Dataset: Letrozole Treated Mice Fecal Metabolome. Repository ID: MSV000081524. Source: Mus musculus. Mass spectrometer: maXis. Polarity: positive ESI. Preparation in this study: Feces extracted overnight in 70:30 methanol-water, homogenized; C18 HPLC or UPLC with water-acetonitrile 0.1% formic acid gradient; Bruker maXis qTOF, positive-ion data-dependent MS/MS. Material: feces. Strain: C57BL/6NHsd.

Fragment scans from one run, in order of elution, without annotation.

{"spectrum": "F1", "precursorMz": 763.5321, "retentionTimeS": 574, "peak_list": [[99.0755, 151], [115.0704, 163], [117.0857, 999], [157.1193, 298], [159.0989, 135], [159.1387, 234], [175.1288, 773], [177.1122, 133], [191.1250, 142], [197.1074, 155], [215.1602, 209], [233.1726, 818], [234.1774, 238], [235.1534, 225], [250.1997, 186], [278.2143, 135], [291.2148, 292], [337.1015, 364], [447.2834, 171], [464.2817, 161], [465.3381, 159], [693.5558, 247]]}

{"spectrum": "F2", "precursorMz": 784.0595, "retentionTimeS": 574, "peak_list": [[117.0862, 841], [157.1173, 244], [175.1294, 999], [186.1200, 653], [215.1462, 245], [233.1716, 844], [244.1659, 287], [273.1847, 193], [291.2146, 332], [302.2030, 187], [389.2474, 366], [407.2953, 224], [440.3211, 150], [447.2863, 579], [465.3427, 196], [505.3372, 338], [563.3735, 252], [621.4265, 200], [679.4656, 243], [737.5012, 224], [782.0726, 176], [784.0488, 296]]}

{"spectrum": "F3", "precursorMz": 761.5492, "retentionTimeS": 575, "peak_list": [[99.0754, 162], [115.0699, 330], [117.0852, 404], [133.0797, 134], [157.1176, 510], [175.1310, 999], [177.1095, 183], [233.1694, 450], [327.1900, 121], [337.1002, 192], [338.1042, 125], [349.2600, 213], [353.2142, 128], [371.2237, 141], [407.2266, 115], [445.2328, 361], [447.2838, 138], [459.2854, 115], [496.8785, 123], [693.5600, 562], [734.5050, 135], [758.5667, 124]]}

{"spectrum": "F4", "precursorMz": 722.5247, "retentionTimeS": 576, "peak_list": [[115.0712, 313], [117.0878, 760], [133.0817, 180], [157.1198, 286], [159.1384, 186], [175.1297, 999], [186.1162, 286], [206.1347, 150], [215.1399, 252], [233.1744, 719], [291.2149, 357], [292.2161, 157], [309.2251, 350], [331.2058, 180], [337.1048, 314], [389.2497, 222], [429.2741, 150], [505.3347, 210], [563.3788, 220], [621.4161, 238], [679.4700, 293], [719.5883, 204]]}

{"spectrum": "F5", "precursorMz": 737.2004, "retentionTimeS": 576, "peak_list": [[103.0354, 122], [115.0737, 342], [117.0876, 454], [133.0861, 166], [157.1176, 336], [175.1302, 999], [191.1284, 191], [221.1324, 140], [233.1718, 546], [243.1585, 237], [244.1601, 196], [273.2031, 134], [357.2804, 118], [367.2687, 132], [389.2527, 143], [407.2936, 112], [491.3124, 150], [505.3329, 121], [549.3634, 160], [563.3790, 123], [595.3716, 114], [621.4138, 112]]}

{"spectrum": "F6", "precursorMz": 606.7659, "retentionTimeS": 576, "peak_list": [[117.0856, 451], [137.0995, 259], [157.1210, 328], [175.1286, 999], [177.1072, 250], [191.0879, 275], [199.1703, 259], [233.1705, 474], [235.1487, 331], [243.1577, 261], [262.2487, 333], [264.1814, 254], [280.2585, 400], [331.2041, 472], [337.1056, 666], [365.1368, 442], [438.2562, 257], [447.2915, 261], [449.2711, 412], [505.3372, 363], [554.3626, 342], [563.3584, 264]]}

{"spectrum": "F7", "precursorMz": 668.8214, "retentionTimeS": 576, "peak_list": [[101.0520, 162], [115.0712, 163], [117.0870, 999], [118.0897, 164], [133.0802, 243], [157.1180, 522], [175.1310, 644], [176.1299, 291], [221.1360, 222], [233.1716, 478], [291.2113, 410], [327.1952, 174], [337.1014, 219], [349.1777, 177], [355.2290, 183], [389.2375, 214], [463.3173, 171], [465.3364, 167], [487.3160, 173], [523.3104, 168], [551.3283, 178], [665.4540, 193]]}

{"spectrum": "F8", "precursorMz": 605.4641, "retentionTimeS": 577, "peak_list": [[87.0364, 99], [115.0700, 187], [117.0835, 90], [157.1207, 129], [175.1303, 324], [188.1521, 94], [233.1766, 118], [234.1756, 91], [293.2461, 126], [294.2007, 98], [301.2203, 115], [313.2027, 98], [337.1024, 292], [365.1356, 175], [366.1671, 130], [391.2209, 96], [447.2910, 103], [505.3254, 152], [506.3451, 115], [507.3033, 96], [587.4971, 94], [605.4709, 999]]}

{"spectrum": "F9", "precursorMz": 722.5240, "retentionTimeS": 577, "peak_list": [[99.0767, 196], [115.0718, 352], [117.0875, 999], [157.1193, 294], [159.1305, 116], [175.1298, 676], [177.1102, 134], [215.1573, 188], [233.1701, 540], [291.2181, 301], [302.2065, 131], [389.2442, 145], [407.3038, 115], [447.2952, 234], [448.2947, 133], [465.3517, 154], [467.3027, 126], [505.3291, 253], [563.3715, 270], [564.3873, 113], [621.4219, 213], [679.4614, 186]]}

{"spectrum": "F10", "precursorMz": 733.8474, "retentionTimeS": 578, "peak_list": [[99.0771, 320], [115.0695, 244], [117.0882, 559], [157.1193, 442], [159.1352, 242], [175.1291, 999], [215.1602, 210], [233.1742, 513], [253.1836, 133], [273.2055, 134], [284.1701, 133], [291.2187, 195], [311.2036, 129], [337.0970, 258], [349.2609, 191], [371.2285, 165], [427.2905, 158], [435.2541, 217], [447.2858, 163], [563.3732, 126], [565.3676, 128], [665.4491, 212]]}

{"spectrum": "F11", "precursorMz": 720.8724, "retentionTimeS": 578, "peak_list": [[108.0844, 152], [115.0696, 243], [117.0862, 536], [157.1216, 487], [175.1294, 999], [184.0704, 161], [215.1410, 266], [233.1705, 837], [262.1891, 153], [291.2143, 340], [302.2028, 140], [313.1986, 139], [337.1006, 220], [389.2483, 171], [447.2946, 167], [505.3431, 338], [563.3751, 214], [564.3946, 150], [621.4239, 157], [622.4114, 184], [674.4991, 155], [679.4662, 186]]}

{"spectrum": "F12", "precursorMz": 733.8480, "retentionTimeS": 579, "peak_list": [[99.0761, 186], [115.0702, 310], [117.0869, 725], [118.0881, 184], [157.1192, 543], [175.1298, 999], [215.1618, 311], [221.1349, 106], [233.1696, 663], [265.1627, 110], [273.1971, 189], [291.2131, 320], [309.2222, 107], [349.2627, 145], [365.1306, 168], [371.2484, 142], [466.3407, 111], [491.3239, 125], [505.3266, 109], [595.3661, 129], [674.4987, 111], [679.4656, 119]]}

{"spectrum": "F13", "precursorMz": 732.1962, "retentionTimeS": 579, "peak_list": [[108.0815, 132], [115.0679, 315], [117.0874, 676], [133.0815, 164], [157.1186, 356], [175.1309, 999], [176.1314, 200], [177.1061, 158], [199.0912, 107], [215.1575, 130], [216.1614, 115], [224.1307, 144], [233.1725, 602], [234.1779, 140], [291.2088, 139], [293.1965, 141], [297.1906, 143], [337.1101, 114], [349.2598, 251], [355.2472, 116], [381.2465, 106], [419.2564, 170]]}

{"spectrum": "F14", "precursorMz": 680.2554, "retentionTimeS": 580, "peak_list": [[117.0884, 14], [243.0945, 16], [337.1027, 481], [338.1067, 101], [339.1043, 18], [365.1346, 999], [366.1378, 231], [367.1392, 25]]}

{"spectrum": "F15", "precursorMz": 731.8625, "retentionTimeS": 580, "peak_list": [[87.0393, 229], [99.0769, 245], [117.0869, 931], [133.0823, 248], [137.1014, 170], [157.1202, 377], [175.1287, 999], [177.1070, 183], [205.1427, 177], [215.1622, 192], [221.1345, 196], [233.1723, 882], [283.1692, 186], [292.2202, 173], [337.1041, 429], [338.1055, 193], [365.1299, 245], [371.2246, 180], [505.3287, 210], [609.3824, 223], [692.4741, 210], [711.4521, 170]]}

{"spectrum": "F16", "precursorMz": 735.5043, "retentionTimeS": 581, "peak_list": [[99.0745, 218], [115.0705, 379], [117.0876, 999], [118.0915, 153], [133.0800, 167], [157.1191, 430], [159.1378, 155], [175.1313, 941], [215.1403, 149], [233.1730, 759], [234.1771, 174], [238.1462, 153], [291.2155, 149], [337.1018, 230], [349.2529, 196], [365.1413, 285], [375.2284, 148], [389.2511, 167], [429.2760, 151], [519.3318, 167], [599.4344, 153], [621.4186, 167]]}

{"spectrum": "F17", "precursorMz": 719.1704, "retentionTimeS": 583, "peak_list": [[115.0713, 546], [117.0869, 999], [157.0996, 219], [157.1181, 620], [175.1305, 889], [186.1184, 284], [195.1152, 208], [215.1600, 224], [226.9488, 244], [233.1712, 985], [234.1745, 310], [244.1638, 221], [273.2069, 228], [291.2147, 398], [349.2566, 379], [367.2639, 217], [389.2381, 198], [447.2850, 307], [449.2806, 195], [505.3262, 374], [621.4203, 316], [679.4583, 373]]}

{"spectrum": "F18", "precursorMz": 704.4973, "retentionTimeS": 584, "peak_list": [[87.0405, 38], [99.0767, 37], [115.0727, 84], [117.0871, 166], [157.1188, 105], [163.0746, 34], [166.1246, 33], [175.1288, 105], [176.1326, 34], [177.1096, 43], [186.1205, 44], [206.1403, 26], [231.1538, 43], [233.1718, 122], [267.1714, 29], [337.1010, 108], [349.2611, 31], [365.1335, 999], [366.1340, 92], [389.2815, 25], [465.3407, 26], [535.3467, 30]]}

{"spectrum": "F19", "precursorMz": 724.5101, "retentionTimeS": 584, "peak_list": [[99.0774, 106], [115.0690, 64], [117.0865, 378], [157.1182, 135], [175.1289, 335], [186.1169, 105], [215.1412, 129], [233.1704, 427], [234.1738, 66], [273.1937, 72], [291.2130, 133], [337.1016, 999], [338.1068, 136], [409.2608, 99], [438.2883, 65], [447.2947, 164], [496.3305, 69], [563.3871, 80], [621.4208, 107], [679.4534, 114], [722.1406, 64], [722.4728, 97]]}

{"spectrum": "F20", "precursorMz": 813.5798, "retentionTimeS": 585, "peak_list": [[99.0733, 179], [115.0714, 246], [117.0866, 583], [133.0812, 145], [157.1176, 410], [158.1188, 159], [175.1298, 999], [177.1088, 210], [195.1201, 153], [215.1425, 182], [233.1705, 623], [251.1828, 198], [291.2154, 189], [299.7252, 195], [349.2553, 186], [407.2988, 248], [447.2922, 242], [563.3662, 157], [622.4271, 160], [679.4680, 210], [811.5454, 169], [813.5816, 226]]}

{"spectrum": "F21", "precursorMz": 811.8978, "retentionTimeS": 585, "peak_list": [[87.0372, 172], [99.0760, 287], [115.0718, 137], [117.0868, 999], [133.0839, 110], [157.1198, 301], [175.1305, 732], [176.1328, 144], [177.1092, 167], [186.1224, 134], [233.1712, 599], [244.1674, 142], [291.2107, 266], [302.2068, 108], [331.2462, 130], [337.1062, 122], [349.2509, 204], [447.2856, 118], [505.3342, 133], [563.3789, 117], [621.4187, 181], [795.5392, 146]]}

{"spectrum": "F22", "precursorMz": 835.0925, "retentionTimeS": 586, "peak_list": [[115.0691, 427], [117.0867, 947], [157.1176, 501], [159.1355, 194], [175.1292, 879], [179.1115, 271], [219.1494, 187], [233.1710, 999], [244.1621, 189], [291.2150, 345], [367.2707, 253], [389.2516, 352], [407.2953, 260], [425.3043, 204], [447.2878, 388], [491.3167, 272], [607.4062, 212], [621.4229, 273], [693.5610, 322], [718.5378, 202], [832.6151, 236], [835.0885, 461]]}

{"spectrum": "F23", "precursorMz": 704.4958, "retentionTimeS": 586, "peak_list": [[115.0719, 93], [117.0864, 171], [157.1175, 51], [175.1294, 147], [177.1105, 25], [215.1608, 25], [233.1721, 101], [239.1469, 41], [283.1702, 31], [291.2196, 42], [337.1009, 42], [349.1741, 37], [349.2549, 31], [365.1345, 999], [366.1351, 119], [371.2207, 37], [447.2898, 39], [535.3348, 32], [563.3791, 25], [590.4074, 29], [625.4229, 30], [704.5013, 34]]}

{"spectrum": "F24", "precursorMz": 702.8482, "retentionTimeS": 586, "peak_list": [[99.0765, 173], [115.0710, 548], [117.0877, 676], [133.0904, 174], [157.1195, 470], [163.0722, 198], [175.1297, 816], [177.1090, 165], [233.1734, 656], [283.1693, 147], [291.2176, 484], [292.2100, 117], [319.1692, 117], [337.1030, 204], [338.1064, 139], [349.2592, 143], [363.2085, 118], [365.1331, 999], [521.3381, 123], [595.3590, 120], [630.4528, 120], [653.4103, 118]]}

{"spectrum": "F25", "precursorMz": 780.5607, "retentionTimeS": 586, "peak_list": [[87.0378, 108], [115.0717, 167], [117.0875, 874], [137.1025, 87], [157.1171, 355], [159.1300, 94], [175.1286, 999], [177.1070, 186], [215.1642, 145], [233.1730, 388], [234.1760, 114], [291.2155, 288], [331.2104, 87], [337.1022, 170], [349.2613, 98], [389.2481, 185], [465.3317, 90], [466.3745, 89], [501.8470, 132], [722.4852, 96], [737.5236, 102], [753.4897, 97]]}

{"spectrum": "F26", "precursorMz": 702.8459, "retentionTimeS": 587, "peak_list": [[87.0388, 195], [115.0706, 185], [117.0856, 552], [133.0827, 269], [157.1187, 239], [175.1284, 611], [177.1071, 135], [186.1169, 143], [215.1617, 171], [226.9491, 162], [233.1696, 605], [283.1759, 135], [291.2154, 214], [337.1068, 145], [349.2486, 123], [365.1342, 999], [421.2374, 123], [447.2924, 124], [505.3293, 194], [621.4146, 133], [651.4326, 146], [679.4666, 152]]}

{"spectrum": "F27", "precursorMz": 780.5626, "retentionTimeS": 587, "peak_list": [[87.0404, 170], [115.0702, 291], [117.0876, 369], [133.0880, 126], [151.0935, 133], [157.1188, 322], [159.1355, 171], [175.1309, 999], [176.1325, 230], [186.1184, 153], [195.1455, 179], [204.1504, 131], [215.1412, 185], [215.1564, 175], [233.1733, 612], [291.2137, 148], [311.2018, 166], [337.1015, 333], [349.2620, 314], [505.3339, 128], [563.3684, 148], [737.5168, 151]]}

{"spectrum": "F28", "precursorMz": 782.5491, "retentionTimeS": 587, "peak_list": [[99.0749, 241], [115.0701, 300], [117.0877, 710], [157.1161, 479], [175.1291, 999], [176.1330, 176], [177.1105, 125], [204.1448, 159], [215.1607, 194], [233.1719, 436], [273.1857, 153], [291.2124, 371], [337.0983, 149], [371.2384, 166], [389.2439, 131], [407.2899, 130], [437.2357, 143], [438.3034, 134], [447.2914, 154], [559.4296, 145], [621.4232, 128], [737.4890, 138]]}

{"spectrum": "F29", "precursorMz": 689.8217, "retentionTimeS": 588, "peak_list": [[115.0717, 99], [117.0863, 129], [133.0812, 95], [157.1174, 94], [175.1290, 118], [186.1220, 54], [205.1015, 40], [206.1355, 42], [215.1535, 52], [233.1704, 155], [239.2376, 112], [240.2391, 44], [291.2156, 45], [313.2708, 999], [314.2759, 128], [331.2844, 148], [337.1018, 59], [361.2225, 55], [432.2664, 59], [521.3257, 54], [563.3561, 41], [689.8242, 60]]}

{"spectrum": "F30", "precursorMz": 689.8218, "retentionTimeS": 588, "peak_list": [[101.0910, 63], [115.0712, 62], [117.0876, 201], [133.0842, 144], [157.1181, 145], [166.1212, 64], [175.1295, 285], [215.1611, 62], [233.1726, 200], [235.1514, 142], [239.2348, 256], [249.2604, 77], [273.1799, 68], [291.2129, 102], [313.2712, 999], [314.2748, 265], [331.2827, 196], [341.2154, 62], [349.2553, 61], [357.2753, 63], [449.2725, 62], [493.2930, 61]]}

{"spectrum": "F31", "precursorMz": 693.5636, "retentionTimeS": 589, "peak_list": [[117.0867, 141], [175.1299, 70], [191.1273, 38], [233.1746, 64], [314.2771, 126], [337.0994, 51], [338.1055, 36], [353.2636, 79], [389.2455, 52], [418.7463, 40], [435.2570, 48], [439.2781, 46], [445.2746, 37], [447.2982, 57], [453.2870, 41], [505.3448, 45], [541.3510, 60], [621.4172, 59], [623.4084, 38], [651.4315, 49], [680.4559, 43], [693.5650, 999]]}

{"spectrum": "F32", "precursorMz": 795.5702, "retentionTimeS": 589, "peak_list": [[87.0423, 140], [99.0762, 345], [115.0710, 540], [117.0874, 540], [157.1190, 371], [175.1311, 999], [176.1343, 162], [177.1107, 197], [195.1184, 173], [215.1572, 137], [233.1731, 436], [274.2012, 111], [291.2128, 344], [298.1893, 114], [308.2445, 133], [331.2334, 113], [337.1141, 227], [349.1836, 151], [349.2586, 247], [387.2241, 128], [408.3090, 121], [793.5316, 132]]}

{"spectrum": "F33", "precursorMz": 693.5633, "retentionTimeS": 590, "peak_list": [[99.0757, 89], [117.0876, 165], [133.0841, 58], [157.1184, 45], [175.1292, 72], [337.1006, 77], [339.2921, 47], [353.2667, 137], [365.1408, 85], [389.2455, 51], [395.2343, 43], [429.2815, 45], [446.2695, 44], [447.2812, 86], [459.2900, 54], [467.3025, 44], [479.2652, 58], [505.3221, 64], [563.3798, 94], [593.3840, 44], [679.4564, 49], [693.5615, 999]]}

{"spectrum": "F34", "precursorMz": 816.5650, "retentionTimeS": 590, "peak_list": [[117.0870, 869], [157.1205, 593], [175.1304, 329], [186.1188, 730], [215.1436, 381], [233.1734, 333], [244.1646, 385], [273.1848, 308], [291.2137, 479], [389.2502, 527], [447.2951, 248], [505.3370, 525], [506.3318, 326], [563.3755, 546], [621.4258, 609], [679.4649, 297], [737.5046, 315], [795.5541, 268], [813.0789, 502], [813.5854, 565], [814.0832, 267], [816.5594, 999]]}

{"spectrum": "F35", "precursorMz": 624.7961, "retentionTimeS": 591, "peak_list": [[117.0892, 617], [157.1202, 451], [175.1293, 999], [177.1151, 182], [186.1244, 200], [195.1225, 176], [233.1722, 731], [235.1497, 251], [275.1483, 148], [291.2171, 198], [337.1010, 155], [338.1020, 167], [371.2394, 194], [389.2485, 198], [391.2434, 176], [438.2899, 164], [447.2955, 257], [449.2695, 269], [505.3311, 452], [563.3811, 192], [565.3520, 178], [621.4179, 185]]}

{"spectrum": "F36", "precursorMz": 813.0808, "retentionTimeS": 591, "peak_list": [[99.0757, 294], [115.0708, 265], [117.0868, 661], [157.1197, 606], [175.1300, 999], [186.1203, 642], [215.1439, 385], [233.1707, 854], [244.1639, 364], [262.1964, 192], [273.1850, 282], [291.2162, 401], [349.2575, 267], [389.2488, 255], [447.2891, 364], [465.3403, 218], [505.3328, 493], [563.3770, 369], [621.4243, 288], [679.4576, 301], [737.4911, 297], [813.0797, 412]]}

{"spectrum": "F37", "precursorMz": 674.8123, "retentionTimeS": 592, "peak_list": [[99.0775, 42], [115.0735, 91], [117.0882, 154], [133.0814, 74], [157.1211, 191], [163.0735, 99], [175.1297, 170], [176.1340, 46], [177.1081, 65], [215.1445, 40], [233.1707, 190], [234.1783, 44], [291.2113, 102], [337.1030, 798], [338.1087, 46], [365.1348, 999], [365.2524, 45], [375.2300, 42], [447.2865, 41], [449.2679, 56], [535.3450, 45], [651.4302, 80]]}

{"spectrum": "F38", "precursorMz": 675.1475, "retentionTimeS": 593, "peak_list": [[115.0698, 62], [117.0861, 162], [133.0788, 27], [163.0723, 25], [165.0976, 27], [175.1277, 191], [177.1054, 40], [215.1602, 36], [233.1698, 81], [234.1693, 28], [273.2017, 26], [283.1725, 38], [291.2160, 29], [337.1018, 614], [338.1099, 31], [365.1338, 999], [391.2169, 30], [407.2968, 27], [433.2720, 25], [447.2953, 40], [563.3708, 39], [579.3733, 30]]}

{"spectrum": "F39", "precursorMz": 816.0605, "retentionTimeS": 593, "peak_list": [[115.0704, 244], [117.0864, 286], [157.1199, 301], [175.1289, 520], [186.1196, 442], [215.1427, 295], [233.1720, 483], [244.1590, 233], [273.1811, 380], [302.2055, 288], [389.2492, 262], [447.2923, 381], [505.3328, 404], [563.3726, 312], [621.4169, 382], [679.4545, 300], [680.4595, 207], [737.5047, 192], [813.0735, 326], [813.5842, 754], [814.0849, 304], [816.0629, 999]]}

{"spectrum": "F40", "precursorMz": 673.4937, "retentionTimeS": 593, "peak_list": [[99.0765, 250], [115.0746, 374], [117.0865, 612], [133.0826, 204], [157.1185, 306], [175.1295, 999], [177.1080, 222], [215.1377, 137], [215.1589, 152], [233.1716, 547], [283.1758, 193], [291.2137, 341], [337.1036, 544], [338.1070, 160], [349.2600, 258], [365.1331, 243], [389.2536, 151], [391.2410, 140], [579.3945, 152], [608.4061, 146], [654.4145, 158], [667.4264, 137]]}

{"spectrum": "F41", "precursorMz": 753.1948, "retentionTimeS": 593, "peak_list": [[89.0542, 176], [99.0761, 157], [101.0933, 160], [115.0728, 426], [117.0862, 999], [133.0844, 201], [157.1187, 388], [159.1373, 192], [175.1318, 730], [186.1178, 180], [206.1378, 222], [209.1310, 222], [233.1694, 434], [239.1552, 180], [291.2151, 365], [297.1880, 200], [333.1831, 166], [337.1009, 237], [355.2265, 188], [457.2950, 170], [662.4562, 150], [751.4742, 147]]}

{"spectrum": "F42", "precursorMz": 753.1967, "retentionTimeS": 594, "peak_list": [[87.0403, 139], [99.0714, 185], [101.0915, 181], [108.0816, 146], [115.0724, 125], [117.0875, 999], [118.0957, 129], [133.0837, 358], [157.1189, 534], [159.1338, 175], [175.1290, 884], [231.1599, 117], [233.1730, 633], [239.1493, 185], [291.2194, 164], [337.1014, 125], [341.2173, 135], [349.2546, 136], [405.2455, 137], [415.2510, 118], [535.3441, 134], [651.4374, 146]]}

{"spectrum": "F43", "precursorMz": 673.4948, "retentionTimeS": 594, "peak_list": [[87.0385, 123], [108.0826, 118], [115.0728, 164], [117.0893, 689], [133.0810, 182], [157.1215, 430], [163.0692, 122], [175.1288, 999], [177.1079, 282], [186.1204, 143], [233.1740, 451], [234.1745, 186], [291.2110, 204], [337.1046, 410], [365.1313, 183], [365.2574, 126], [419.2549, 111], [447.2970, 199], [455.3080, 125], [564.3884, 162], [590.4081, 118], [621.4213, 164]]}

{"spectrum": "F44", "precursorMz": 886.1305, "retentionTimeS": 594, "peak_list": [[99.0781, 213], [115.0705, 220], [117.0877, 354], [157.1193, 306], [175.1282, 725], [176.1335, 149], [186.1264, 229], [215.1449, 206], [233.1723, 434], [235.1550, 164], [270.7040, 145], [273.1869, 235], [288.1903, 202], [317.2101, 151], [349.2558, 162], [389.2540, 154], [393.2870, 144], [447.2907, 188], [621.4132, 241], [883.6508, 546], [884.1542, 530], [886.1266, 999]]}

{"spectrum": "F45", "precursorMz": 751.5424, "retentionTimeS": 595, "peak_list": [[89.0580, 152], [115.0712, 323], [117.0861, 817], [133.0797, 184], [157.1190, 370], [175.1290, 999], [176.1319, 187], [177.1088, 147], [191.1257, 125], [205.1369, 211], [215.1618, 118], [233.1736, 469], [291.2143, 268], [365.1335, 113], [369.2442, 111], [402.2974, 109], [407.2241, 133], [429.2747, 131], [535.3423, 109], [693.5773, 111], [711.4443, 108], [725.4833, 143]]}

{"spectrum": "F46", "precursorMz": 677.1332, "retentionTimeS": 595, "peak_list": [[115.0704, 18], [117.0869, 39], [157.1194, 22], [175.1303, 45], [233.1723, 31], [291.2130, 17], [337.1025, 458], [338.1074, 80], [365.1346, 999], [366.1380, 146], [367.1418, 15], [389.2526, 16], [505.3356, 14], [595.3580, 10]]}

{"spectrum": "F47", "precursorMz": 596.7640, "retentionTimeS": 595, "peak_list": [[99.0740, 176], [108.0811, 192], [115.0717, 377], [117.0876, 825], [175.1076, 161], [175.1316, 699], [197.1129, 214], [233.1732, 999], [244.1617, 235], [291.2144, 269], [338.1058, 263], [361.2186, 348], [389.2544, 580], [419.2603, 300], [433.2768, 202], [447.2920, 420], [477.3067, 431], [505.3371, 233], [535.3442, 185], [563.3681, 205], [593.3874, 262], [594.3952, 157]]}

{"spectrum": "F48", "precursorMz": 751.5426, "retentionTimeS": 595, "peak_list": [[99.0753, 168], [115.0700, 309], [117.0857, 672], [118.0921, 135], [131.0661, 131], [133.0816, 315], [137.1068, 151], [157.1174, 458], [175.1306, 999], [177.1098, 230], [195.1457, 194], [233.1726, 849], [234.1716, 182], [283.1710, 135], [291.2132, 469], [327.2049, 171], [337.1071, 290], [435.2506, 193], [623.4066, 131], [651.4294, 131], [741.4589, 162], [751.5499, 146]]}

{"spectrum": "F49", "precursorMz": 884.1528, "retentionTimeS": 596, "peak_list": [[99.0758, 257], [117.0854, 678], [157.1164, 520], [159.1336, 181], [175.1342, 999], [226.9490, 193], [233.1702, 394], [273.1873, 277], [291.2120, 387], [302.2054, 192], [337.1005, 277], [349.2581, 534], [350.2576, 182], [367.2605, 175], [379.2717, 194], [407.3042, 178], [483.3473, 181], [500.3748, 220], [563.3641, 177], [588.4321, 203], [762.5570, 197], [884.1566, 862]]}

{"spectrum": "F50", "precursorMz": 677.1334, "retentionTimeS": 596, "peak_list": [[115.0721, 16], [117.0869, 47], [157.1194, 15], [175.1297, 46], [186.1190, 10], [233.1732, 37], [291.2151, 17], [337.1034, 402], [338.1060, 59], [363.1952, 13], [365.1343, 999], [366.1361, 124], [367.1346, 12], [447.2954, 12], [479.2806, 11], [505.3347, 16], [563.3804, 12], [595.3607, 14], [621.4175, 11], [653.4072, 13]]}

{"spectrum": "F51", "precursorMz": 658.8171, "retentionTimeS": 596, "peak_list": [[108.0801, 135], [115.0743, 230], [117.0862, 999], [133.0828, 399], [157.1163, 176], [175.1280, 945], [215.1578, 138], [233.1713, 491], [234.1755, 160], [273.1800, 141], [291.2155, 442], [292.2199, 113], [322.2239, 117], [389.2408, 150], [405.2404, 122], [447.2882, 274], [493.2951, 118], [563.3784, 215], [609.3974, 166], [619.4122, 122], [623.3954, 148], [637.4133, 154]]}

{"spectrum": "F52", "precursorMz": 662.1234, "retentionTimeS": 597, "peak_list": [[87.0394, 273], [115.0705, 286], [117.0873, 608], [133.0841, 327], [147.0979, 139], [151.0825, 142], [157.1179, 503], [175.1290, 999], [177.1081, 215], [197.1128, 160], [233.1729, 610], [255.1589, 149], [291.2157, 185], [365.1311, 159], [403.2537, 134], [435.2545, 157], [447.2908, 303], [505.3371, 181], [521.3292, 189], [551.3377, 134], [609.3811, 224], [621.4176, 204]]}

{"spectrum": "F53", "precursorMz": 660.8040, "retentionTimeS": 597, "peak_list": [[99.0743, 247], [115.0719, 174], [117.0863, 999], [133.0827, 224], [157.1187, 471], [159.1335, 250], [175.1311, 977], [186.1206, 225], [197.1130, 150], [215.1367, 168], [215.1617, 281], [233.1712, 711], [234.1762, 186], [239.1439, 158], [273.1809, 180], [337.0997, 165], [389.2469, 188], [405.2475, 193], [432.2698, 182], [463.2753, 166], [505.3392, 238], [563.3790, 261]]}

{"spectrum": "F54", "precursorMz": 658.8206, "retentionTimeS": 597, "peak_list": [[99.0760, 390], [115.0709, 257], [117.0862, 437], [133.0801, 148], [157.1181, 447], [175.1295, 999], [176.1290, 147], [177.1128, 152], [186.1214, 133], [193.1399, 131], [201.1252, 134], [233.1725, 509], [234.1735, 230], [291.2149, 256], [297.1829, 143], [337.2258, 146], [406.2465, 172], [425.3112, 161], [435.2561, 156], [447.2883, 176], [535.3389, 184], [651.4323, 130]]}

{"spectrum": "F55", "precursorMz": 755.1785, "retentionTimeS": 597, "peak_list": [[99.0759, 358], [101.0923, 179], [115.0708, 419], [117.0876, 779], [133.0812, 307], [157.1195, 505], [159.1345, 175], [175.1295, 964], [176.1378, 278], [233.1713, 999], [235.1532, 176], [291.2156, 418], [337.1004, 282], [349.2550, 214], [371.2266, 251], [435.2581, 176], [445.2312, 203], [463.2841, 186], [590.3942, 174], [679.4763, 181], [695.4819, 179], [755.1771, 230]]}

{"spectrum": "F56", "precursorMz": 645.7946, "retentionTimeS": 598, "peak_list": [[99.0765, 221], [108.0795, 158], [115.0694, 317], [117.0885, 806], [133.0843, 165], [149.0558, 193], [175.1297, 999], [177.1044, 217], [233.1698, 474], [234.1784, 157], [273.2004, 150], [291.2153, 277], [337.1002, 473], [365.1343, 187], [389.2521, 179], [419.2620, 173], [453.2860, 135], [491.3114, 213], [505.3442, 190], [521.3250, 132], [547.3540, 142], [623.4035, 184]]}

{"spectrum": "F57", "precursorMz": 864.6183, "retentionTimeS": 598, "peak_list": [[115.0696, 576], [117.0878, 367], [157.1186, 537], [159.1374, 194], [175.1295, 861], [186.1202, 724], [215.1400, 377], [233.1699, 958], [266.1818, 298], [283.2588, 184], [291.2151, 206], [295.1968, 195], [302.2054, 217], [331.2328, 200], [349.2547, 320], [433.2705, 215], [621.4136, 185], [679.4526, 192], [723.4832, 216], [861.6534, 348], [862.1362, 445], [864.6213, 999]]}

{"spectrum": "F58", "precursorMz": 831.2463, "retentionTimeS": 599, "peak_list": [[99.0768, 187], [100.0785, 131], [115.0721, 150], [117.0865, 634], [157.1184, 468], [159.1335, 191], [175.1294, 999], [184.0741, 92], [191.1210, 101], [233.1731, 491], [273.1864, 127], [291.2143, 327], [301.2722, 97], [349.2554, 90], [371.2207, 92], [407.2924, 118], [433.2837, 177], [573.4023, 110], [811.5267, 118], [826.5627, 91], [829.6098, 98], [831.2484, 111]]}

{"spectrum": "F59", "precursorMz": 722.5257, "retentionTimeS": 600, "peak_list": [[115.0732, 241], [117.0873, 584], [157.1193, 420], [175.1310, 999], [186.1196, 260], [215.1413, 257], [233.1717, 554], [291.2168, 280], [331.2244, 121], [349.2549, 137], [389.2545, 120], [409.2658, 151], [425.3108, 139], [438.2861, 119], [447.2927, 350], [467.3070, 141], [505.3365, 175], [563.3774, 235], [621.4177, 226], [679.4625, 222], [719.5820, 198], [720.5803, 158]]}

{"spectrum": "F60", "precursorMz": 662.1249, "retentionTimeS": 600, "peak_list": [[99.0776, 230], [115.0723, 283], [117.0868, 590], [157.1166, 394], [158.1201, 146], [159.1358, 152], [175.1293, 999], [186.1190, 161], [215.1597, 175], [233.1741, 592], [234.1758, 259], [279.1809, 177], [291.2122, 273], [389.2507, 267], [435.2532, 236], [447.2903, 236], [493.2994, 173], [505.3354, 272], [521.3283, 153], [563.3757, 402], [609.3856, 224], [621.4171, 263]]}
